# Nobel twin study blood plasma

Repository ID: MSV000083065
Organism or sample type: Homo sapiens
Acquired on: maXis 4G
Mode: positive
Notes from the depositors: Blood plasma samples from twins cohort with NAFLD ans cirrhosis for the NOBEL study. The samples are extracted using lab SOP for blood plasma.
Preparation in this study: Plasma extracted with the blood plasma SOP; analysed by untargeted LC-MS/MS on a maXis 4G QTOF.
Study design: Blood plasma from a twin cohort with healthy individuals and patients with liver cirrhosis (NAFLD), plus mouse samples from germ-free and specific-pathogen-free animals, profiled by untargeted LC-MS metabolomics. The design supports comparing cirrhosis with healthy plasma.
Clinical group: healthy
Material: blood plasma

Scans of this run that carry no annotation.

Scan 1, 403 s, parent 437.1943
138.0638 7
144.1017 7
204.8974 6
216.9950 7
271.0152 8
284.8626 6
289.0389 6
300.1191 8
303.1267 11
304.1169 6
324.9566 6
337.4190 7
353.0798 10
372.7040 6
372.9035 7
411.0592 6
413.8213 6
437.1972 100

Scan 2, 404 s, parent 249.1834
98.9551 8
99.9862 11
116.9886 13
118.9437 6
125.0870 7
131.0009 11
134.9628 6
138.0502 8
148.0445 14
148.9777 9
166.9832 9
175.0946 14
202.1057 9
203.1094 8
210.2290 4
225.0385 5
231.2026 8
249.1836 100

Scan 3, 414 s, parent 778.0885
86.0976 10
115.0544 10
120.0798 17
130.0672 12
184.0758 30
237.9369 11
244.1566 13
246.9196 10
259.9134 11
280.1777 12
357.9642 14
483.2573 13
579.9802 16
613.8459 13
693.9987 100
698.8878 10
736.0289 44
752.0928 10

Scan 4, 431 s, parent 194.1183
116.9939 18
134.0116 13
135.0428 32
149.0610 11
188.9884 13
194.1198 100

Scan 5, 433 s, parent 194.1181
95.0808 10
98.9871 19
125.9708 12
126.0115 6
135.0217 5
135.0453 22
138.0671 21
151.0876 9
172.9852 10
190.9550 9
194.1200 100

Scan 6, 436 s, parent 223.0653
90.0189 24
105.0736 16
115.0364 19
131.0847 18
132.8838 20
135.0432 29
138.9994 29
152.1499 15
161.9820 17
177.0524 17
177.0929 21
202.0035 12
204.0242 17
223.0656 100

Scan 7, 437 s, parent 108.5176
77.9024 8
77.9991 53
81.0677 18
86.0217 34
87.0057 100
92.9511 26
93.0223 26
95.0122 29
96.0108 71
96.0319 25
97.0102 32
98.0159 24

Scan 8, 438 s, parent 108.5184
83.0014 14
87.0039 100
95.0340 22
96.0101 32
107.0180 17

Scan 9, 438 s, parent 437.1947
97.0653 12
182.9919 9
202.0441 10
209.0791 10
216.8678 12
250.8072 10
266.1441 9
295.0231 9
318.9047 11
369.0876 14
394.1268 9
404.2123 9
411.1176 9
412.8413 9
417.2418 9
419.1801 9
435.1841 15
437.1966 100

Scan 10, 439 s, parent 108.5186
82.9960 9
86.0071 10
87.0039 100
90.9044 11
96.0098 45
98.0148 12

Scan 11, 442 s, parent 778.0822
129.1043 23
175.0824 15
184.0740 45
241.9413 15
243.9442 17
270.1504 17
288.1209 16
360.9104 15
369.9660 16
399.2475 15
409.9466 15
549.8210 18
580.9562 16
674.8543 16
683.3849 18
693.9963 100
694.9836 19
736.0353 20

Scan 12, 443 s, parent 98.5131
79.0014 9
81.9600 8
83.9995 11
85.0234 11
87.0050 100
87.0692 13
88.0260 20
94.0331 4
96.0106 27
97.0102 71

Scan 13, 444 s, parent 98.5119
77.9999 22
87.0039 49
88.0037 15
95.0241 5
96.0102 100
97.0095 25

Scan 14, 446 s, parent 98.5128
78.0005 31
79.0004 13
79.0201 7
85.0252 14
87.0047 71
88.0049 40
88.0231 6
96.0100 100
97.0104 13

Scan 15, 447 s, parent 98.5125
77.9995 7
82.9978 9
87.0039 27
88.0057 38
96.0095 100
96.9984 10
97.0123 19

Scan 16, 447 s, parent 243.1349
107.0853 57
113.9654 37
117.9646 75
120.9930 52
135.9705 72
140.9956 35
141.9685 52
150.0474 34
153.1623 48
158.0231 57
170.1008 63
177.9831 91
180.9666 38
182.0879 52
198.0163 38
221.0116 100
223.1236 40
238.9793 45

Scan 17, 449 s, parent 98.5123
79.0170 12
87.0053 47
94.0558 10
96.0105 100
97.0080 14

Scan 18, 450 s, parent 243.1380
118.9640 6
124.0821 8
141.9326 7
146.9960 6
157.0172 5
179.0003 6
183.1481 7
184.1268 6
185.9909 14
195.0007 8
199.9632 5
211.0701 7
214.0393 9
215.0267 8
219.0599 6
224.1673 6
227.0557 5
243.1366 100

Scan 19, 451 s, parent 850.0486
120.0824 4
175.9866 3
227.9287 6
236.9620 3
563.9641 4
675.9899 8
807.9998 100
808.9934 13
810.0129 4
850.0557 16

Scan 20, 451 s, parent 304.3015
80.9485 11
81.0717 13
91.0519 14
123.0833 10
135.9314 11
143.0191 10
151.0715 9
190.8485 25
212.2341 12
213.2452 13
244.1309 9
263.2288 11
274.8486 10
281.0937 8
287.0835 8
293.3091 9
302.3192 9
304.3047 100

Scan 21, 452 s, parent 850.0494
211.1062 3
245.9412 3
315.9480 3
543.9642 5
563.9786 4
665.5172 3
675.9817 3
808.0031 100
808.0845 3
809.0025 14
850.0531 13

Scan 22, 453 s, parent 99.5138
77.0029 19
77.9966 23
79.0003 37
83.0842 13
87.0048 100
88.0213 19
90.9467 28
96.0090 92
97.0099 89
98.0058 40

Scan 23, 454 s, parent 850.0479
110.0732 5
175.9882 5
212.9150 5
236.9602 4
245.9420 7
246.9268 5
319.9300 4
320.9164 5
339.9438 4
429.9698 4
437.2059 4
543.9576 6
563.9626 6
675.9845 5
789.6605 5
808.0021 100
809.0008 24
850.0431 11

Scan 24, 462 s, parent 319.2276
80.9444 26
82.9451 14
131.9286 13
173.1187 10
184.0740 8
188.0252 12
193.9632 10
202.8413 16
202.9543 13
204.1267 13
234.0457 12
234.9496 11
243.0592 10
280.8473 9
296.8690 12
301.8552 10
317.1977 8
319.2247 100

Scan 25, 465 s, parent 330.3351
79.0081 18
96.0185 14
115.0776 12
139.0044 16
174.9073 16
174.9686 13
190.1010 16
198.9314 15
203.8641 11
246.9278 11
253.2149 15
263.0905 12
283.9032 12
291.9659 12
302.9229 10
309.8671 11
323.0881 12
330.3347 100

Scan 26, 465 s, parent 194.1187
81.0351 11
81.0698 7
95.0844 14
113.9737 8
131.0051 10
134.9609 5
135.0439 38
135.9247 3
138.9096 6
152.9933 4
169.9790 5
175.1165 7
194.1204 100

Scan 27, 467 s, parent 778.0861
86.1000 10
184.0746 100
208.9254 8
220.1462 7
303.9962 7
307.9842 6
327.1179 8
328.1451 7
367.9493 7
381.2295 6
421.2000 6
445.1298 7
449.9578 8
525.7617 7
607.1913 7
693.9836 25
736.0414 17
737.0583 11

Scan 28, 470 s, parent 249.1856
77.0057 1
82.9462 1
84.9572 1
85.9659 1
97.0651 1
119.0501 1
123.0825 1
131.0891 1
133.0633 1
133.9771 1
137.0620 1
192.0569 1
193.1248 17
194.1269 5
213.0498 1
228.9779 1
245.0296 1
249.1867 100

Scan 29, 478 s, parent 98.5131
78.9970 7
82.9965 9
87.0044 39
87.0801 8
88.0054 23
88.0254 36
94.0319 16
96.0116 52
97.0108 100

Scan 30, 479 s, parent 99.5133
76.9338 10
77.0134 41
85.0241 14
87.0051 44
88.0056 40
88.0231 16
88.9998 31
96.0105 43
97.0117 100
97.0275 24
97.1021 19
98.0118 24

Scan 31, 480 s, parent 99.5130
78.9994 15
79.0218 43
82.9685 19
83.0869 16
87.0051 100
88.0048 44
89.0028 9
89.0189 17
92.9486 11
96.0103 30
97.0114 69
97.0299 40
98.0036 16

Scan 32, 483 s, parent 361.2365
80.9479 17
140.1412 9
164.8555 10
217.8860 8
230.9660 10
231.0152 10
242.9376 8
250.8432 9
297.1311 9
301.9228 9
302.0617 10
324.0682 10
327.0865 8
334.7671 8
340.0886 10
355.8900 8
359.2224 9
361.2349 100

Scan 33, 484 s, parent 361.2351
80.9505 6
99.0372 3
113.0589 3
134.9643 4
158.0941 3
184.9007 3
231.9590 3
234.1761 5
243.1648 3
249.2635 3
256.9448 6
267.1670 3
267.2711 3
286.9399 3
298.7766 3
338.0205 3
338.9549 3
361.2355 100

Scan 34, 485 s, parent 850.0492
185.9491 5
246.9202 3
675.9813 7
808.0002 100
809.0028 19
846.5211 5
850.0547 13

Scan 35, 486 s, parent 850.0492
227.9300 4
245.9362 9
247.9329 6
261.1244 3
675.9766 6
807.9992 100
808.9996 17
835.9728 3
850.0525 24

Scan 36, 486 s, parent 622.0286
164.9599 4
199.0965 5
227.9284 3
228.9109 4
243.9412 4
245.9350 6
266.9259 4
269.9347 5
285.9571 5
289.9491 4
393.9612 3
455.9875 10
475.9926 8
477.9556 3
539.9977 10
558.0179 5
620.4500 9
622.0302 100

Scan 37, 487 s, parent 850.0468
167.9382 3
212.9064 4
228.9133 6
236.9631 5
248.9169 3
319.9336 3
563.9738 4
675.9832 8
678.9868 3
807.9343 10
808.0014 100
809.0032 22
846.5179 4
850.0519 11

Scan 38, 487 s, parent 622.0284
125.9930 3
227.9348 4
229.9255 4
247.9365 4
254.9301 6
267.9419 4
270.9881 3
278.8522 4
309.9504 4
331.9552 3
362.7594 4
393.9701 10
455.9840 6
540.0084 9
541.0157 7
558.0203 4
620.4406 11
622.0297 100

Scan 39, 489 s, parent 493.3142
140.9630 14
150.9408 13
184.0764 10
217.0648 11
250.1398 13
275.1125 10
278.8973 11
373.0282 10
373.1274 11
391.0255 14
403.7693 13
403.8924 9
411.0900 9
430.8247 13
440.6794 14
465.7302 10
491.2050 10
493.3149 100

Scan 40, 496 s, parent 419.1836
86.0972 13
110.9481 12
136.9291 11
199.0626 12
200.0692 13
229.0567 14
253.1057 20
271.9553 10
309.8773 11
331.2176 18
333.7981 14
349.0561 14
358.9393 12
371.2685 11
376.9861 11
380.2560 14
393.1351 12
419.1848 100

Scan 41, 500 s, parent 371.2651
86.0983 57
91.0539 71
113.9118 57
125.1355 95
133.1010 67
155.0371 100
168.9899 74
180.9578 50
184.0750 59
215.0226 64
218.9730 67
261.1049 57
271.1368 60
278.9497 48
332.2982 52
349.3134 62
352.9675 52
355.2109 50

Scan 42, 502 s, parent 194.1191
83.0179 12
97.9918 13
107.0479 15
134.9664 10
135.0432 25
159.0219 16
175.1388 14
182.8318 5
185.1237 14
190.9853 17
194.1200 100

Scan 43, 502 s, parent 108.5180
86.0107 24
87.0056 100
88.0030 16
95.0128 8
96.0138 40
98.0113 36
99.0137 22
105.0322 14

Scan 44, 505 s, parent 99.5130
79.0017 11
79.9969 25
83.9979 13
87.0048 79
88.0053 100
88.0265 15
89.0004 10
97.0094 65
98.0077 26

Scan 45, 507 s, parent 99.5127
78.9964 6
83.0467 11
83.0826 14
87.0042 18
88.0052 99
89.0032 28
94.0243 19
96.0047 13
97.0101 100
98.0092 14

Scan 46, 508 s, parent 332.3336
81.0708 5
91.0544 11
97.1022 5
98.1044 4
114.0840 4
115.0361 4
134.0473 5
135.0502 5
173.9905 6
180.9747 5
188.8662 4
188.9100 6
212.2380 4
213.0039 7
240.2681 4
309.1362 5
325.9010 5
332.3334 100

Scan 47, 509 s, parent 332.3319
82.9442 6
91.0550 24
95.0887 8
105.0627 8
121.0212 10
140.0026 7
154.0955 12
211.0663 9
224.1378 8
240.2655 23
255.1230 8
288.8739 8
288.9758 7
303.1701 6
307.2125 10
312.7935 9
314.9390 6
332.3358 100

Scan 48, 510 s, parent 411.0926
143.0174 14
169.1037 14
184.0719 32
224.1020 19
226.0610 13
260.8005 14
264.2690 15
341.1734 24
341.2269 16
342.1778 17
371.2736 35
371.7673 17
380.2683 21
387.1958 23
391.2857 13
404.1470 17
409.1964 20
411.0960 100

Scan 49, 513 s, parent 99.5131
76.9305 3
77.9412 6
78.9991 31
87.0050 30
88.0052 32
88.0243 7
88.9990 9
95.0216 7
96.0130 8
97.0106 100
97.0316 20
98.0095 31

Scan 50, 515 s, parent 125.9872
79.0482 11
84.9602 100
97.0696 10
106.9831 12
110.1124 5
112.0183 10
116.9258 12
116.9762 33
117.9544 10
120.9822 20
123.9316 6
124.0327 4

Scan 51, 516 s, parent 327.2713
77.0065 52
78.0076 15
95.0132 14
101.0409 21
105.0313 15
118.9787 13
123.0424 15
165.1009 18
189.0231 16
192.9258 15
197.1347 19
201.1265 16
219.1665 12
250.9214 14
251.9337 22
256.9830 24
307.2120 15
327.2690 100

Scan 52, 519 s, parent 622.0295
124.9999 6
184.0740 9
185.0744 4
186.9662 6
212.9134 6
225.9268 5
227.9250 8
228.9115 5
229.9253 4
289.9467 5
373.9639 4
435.9802 8
472.2479 5
477.9822 7
540.0052 14
558.0209 5
603.0332 5
622.0317 100

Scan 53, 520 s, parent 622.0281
102.0645 2
140.0699 3
184.0763 2
229.9189 2
245.9344 2
283.9495 3
290.9300 2
329.9575 3
333.9559 3
393.9612 5
413.9738 3
415.9803 4
455.9851 4
475.9904 2
477.9912 7
539.9969 12
558.0117 3
622.0312 100

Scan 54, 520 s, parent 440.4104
85.0661 7
123.1138 5
132.9581 5
156.9926 5
239.9750 5
278.9502 6
283.1695 6
283.2610 15
300.2924 5
300.8158 5
315.1855 5
339.2247 5
340.3203 24
341.3224 6
367.1588 5
419.8203 5
425.3330 5
440.4137 100

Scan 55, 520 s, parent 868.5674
84.0461 28
121.0699 30
201.1230 32
228.0980 27
233.1850 55
271.1518 32
318.1495 30
320.2407 28
322.3820 34
328.7374 28
349.7998 27
451.2839 31
478.6744 28
562.3223 29
725.5615 55
737.2042 35
827.5044 30
868.5706 100

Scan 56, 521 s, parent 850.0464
227.9254 5
543.9652 4
563.9698 4
574.0023 4
675.9866 9
807.9219 6
807.9995 100
809.0067 18
850.0477 14

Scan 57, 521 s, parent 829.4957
93.0454 4
111.0208 4
137.0975 4
184.0769 17
199.1002 5
222.0903 4
234.1891 4
250.8618 4
272.1290 4
301.1358 4
318.0817 4
386.7825 4
451.5092 4
506.5509 4
555.9000 4
783.4780 4
825.5534 9
829.4880 100

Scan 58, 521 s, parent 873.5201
131.0897 9
139.0071 12
184.9772 10
205.1044 13
254.1551 10
259.0523 10
275.9803 9
315.1621 10
353.8438 11
360.2920 12
446.0813 14
477.2852 11
534.2504 10
639.3392 10
670.8737 10
828.6483 14
829.4072 10
873.5123 100

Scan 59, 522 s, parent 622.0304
184.0816 3
212.9145 4
243.9393 4
274.9378 5
289.9397 3
290.9256 4
292.9225 4
309.9464 3
351.9638 5
375.9653 3
393.9674 4
413.9778 3
415.9698 4
455.9764 3
477.9978 6
540.0037 14
558.0130 6
622.0297 100

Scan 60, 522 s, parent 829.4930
84.0820 6
87.0450 6
103.1252 5
120.0845 5
157.0952 5
184.0762 20
185.0809 5
190.1188 6
287.1697 5
424.1678 5
491.2411 6
527.4546 6
534.8621 5
769.4307 9
809.0419 6
825.5568 8
826.5527 6
829.4941 100

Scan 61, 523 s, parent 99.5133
79.9960 8
80.9394 4
83.9998 14
87.0057 15
88.0051 48
89.0022 9
93.0042 10
96.0109 11
97.0111 100

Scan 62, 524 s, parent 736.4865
80.9501 9
87.0416 7
121.0846 9
129.1052 7
184.0685 9
184.0812 8
227.0925 8
233.1897 15
256.9460 10
277.2242 16
322.2546 8
366.8364 7
454.6927 7
547.3382 10
692.7036 7
697.1260 9
719.4584 18
736.4810 100

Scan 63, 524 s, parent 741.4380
146.9706 2
175.0936 2
183.0594 2
184.0760 4
185.0843 2
310.8508 2
376.1631 3
403.1859 6
417.0008 3
431.2894 2
509.2078 3
629.3085 3
677.1389 2
685.3672 2
737.4854 3
738.5144 3
739.5034 5
741.4397 100

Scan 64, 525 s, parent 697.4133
118.9386 3
124.9997 11
149.0101 3
176.1157 3
184.0752 49
198.0903 3
254.1189 3
306.2785 3
315.1526 3
380.7823 3
386.1375 3
400.6997 5
536.0759 3
591.3078 4
626.2444 3
693.4894 4
694.4914 5
697.4168 100

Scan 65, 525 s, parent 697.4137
86.0961 4
125.0014 6
145.1029 2
169.0556 2
170.0548 2
170.8568 2
175.0303 2
184.0730 32
199.0567 3
214.1230 3
234.2018 2
277.2243 2
337.2390 2
438.6829 2
608.9922 3
693.4678 3
694.4755 5
697.4136 100

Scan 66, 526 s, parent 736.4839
89.0631 21
117.0548 9
162.9469 10
233.1913 17
277.2206 12
456.2340 9
464.8221 9
491.2523 11
507.2350 15
533.0607 10
552.9114 24
586.5536 10
593.3434 13
631.3995 10
642.7593 9
696.4284 10
719.4565 11
736.4861 100

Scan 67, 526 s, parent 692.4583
82.9477 7
121.0631 18
140.0450 7
165.0930 17
170.0538 7
184.0768 36
261.0858 8
277.2228 21
331.1420 10
359.9414 7
385.1837 13
394.7953 7
499.7896 9
546.6749 8
653.0547 10
689.5677 10
690.5549 7
692.4645 100

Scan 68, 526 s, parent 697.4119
86.0983 4
162.9870 2
183.1108 2
184.0749 28
199.0572 2
210.9319 2
256.9967 2
271.1508 3
463.1956 2
482.0191 2
512.0943 2
585.2933 2
626.3221 2
639.4760 2
663.8788 2
693.4555 4
694.4621 7
697.4152 100

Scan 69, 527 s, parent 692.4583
133.0817 16
174.9924 7
183.0673 7
184.0718 42
185.0745 7
195.0976 8
211.0914 7
232.1772 7
233.1882 13
234.1954 9
277.0950 7
277.2210 7
288.1128 8
314.2032 8
375.9341 7
491.2461 7
607.1582 7
692.4540 100

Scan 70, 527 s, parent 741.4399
165.0895 4
211.1312 5
219.0610 4
246.0767 4
257.1317 4
268.1626 4
305.1243 4
351.1667 4
378.8975 4
385.1145 5
403.1334 4
414.0632 4
497.1219 5
523.2400 4
558.9332 4
622.5981 5
723.0581 4
741.4424 100

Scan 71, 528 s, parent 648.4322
121.0621 10
135.0842 6
147.0801 13
169.8575 6
182.9684 6
199.1030 6
201.9175 5
205.1088 10
253.0123 7
277.2162 12
331.1400 6
337.2237 6
346.1287 5
420.8291 11
468.7945 5
515.5660 6
560.3124 7
648.4362 100

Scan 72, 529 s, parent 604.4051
90.0623 24
117.0708 40
129.9683 22
155.1018 25
165.0871 24
170.0605 20
199.0583 35
217.1750 21
221.1558 21
233.1937 46
277.2125 100
360.9821 21
369.0160 21
370.9586 21
406.1946 24
437.7300 34
559.3840 27
560.3795 35

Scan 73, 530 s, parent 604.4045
89.0615 6
121.0637 22
133.0867 14
232.0960 7
233.1803 14
271.1497 7
277.2174 14
277.8564 6
279.2321 7
296.8391 6
324.2224 6
422.7587 7
438.0093 9
468.8304 6
531.4435 6
559.3958 13
563.3860 6
604.4062 100

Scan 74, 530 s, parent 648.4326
125.0590 10
184.0731 15
193.0850 10
195.1031 10
205.1064 11
210.1219 13
235.9108 10
277.2208 30
293.1974 10
323.0465 12
484.7419 14
511.7003 13
527.1367 12
539.1688 15
545.9662 11
581.6403 11
624.9692 10
648.4346 100
